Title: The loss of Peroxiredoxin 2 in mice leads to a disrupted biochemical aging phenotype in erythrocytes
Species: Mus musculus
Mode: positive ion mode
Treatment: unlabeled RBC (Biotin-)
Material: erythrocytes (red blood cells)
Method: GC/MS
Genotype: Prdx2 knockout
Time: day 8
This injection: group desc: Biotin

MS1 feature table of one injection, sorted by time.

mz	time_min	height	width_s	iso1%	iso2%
210.1	17.80	9.1e4	3	-	-
416.1	17.80	8.0e4	3	-	-
57.9	17.80	7.1e4	2	-	-
343.4	17.80	9.9e4	2	-	-
219.1	17.81	9.7e4	2	-	-
324.3	17.81	1.0e5	2	-	-
284.2	17.81	8.8e4	1	-	-
313.1	17.81	7.2e4	2	-	-
97.1	17.82	8.3e4	1	-	-
280.1	17.82	1.4e5	4	-	-
95.7	17.82	1.3e5	2	-	-
105.1	17.82	7.6e4	2	-	-
253.3	17.82	7.4e4	2	-	-
222.1	17.83	9.4e4	3	-	-
329.1	17.83	7.8e4	7	-	-
87.1	17.83	6.8e4	3	-	-
339.7	17.83	8.3e4	2	-	-
117.1	17.84	8.4e4	5	-	-
295.1	17.84	8.3e4	3	-	-
176.3	17.84	6.7e4	1	-	-
357.1	17.84	7.1e4	14	-	-
77.0	17.84	6.9e4	8	-	-
131.4	17.84	6.7e4	2	-	-
265.2	17.85	2.0e5	5	-	-
415.0	17.85	1.2e5	2	-	-
328.1	17.85	1.1e5	3	-	-
398.9	17.85	8.6e4	2	-	-
134.7	17.85	7.9e4	2	-	-
503.2	17.85	7.7e4	3	-	-
132.2	17.85	1.2e5	3	-	-
103.1	17.85	9.7e4	3	-	-
71.9	17.86	1.3e5	3	-	-
223.1	17.86	7.9e4	1	-	-
89.1	17.86	8.8e4	3	-	-
415.3	17.86	9.5e4	1	-	-
279.5	17.86	8.8e4	2	-	-
203.4	17.86	7.1e4	2	-	-
219.3	17.86	6.7e4	1	-	-
197.2	17.87	1.1e5	3	-	-
78.1	17.87	6.6e4	3	-	-
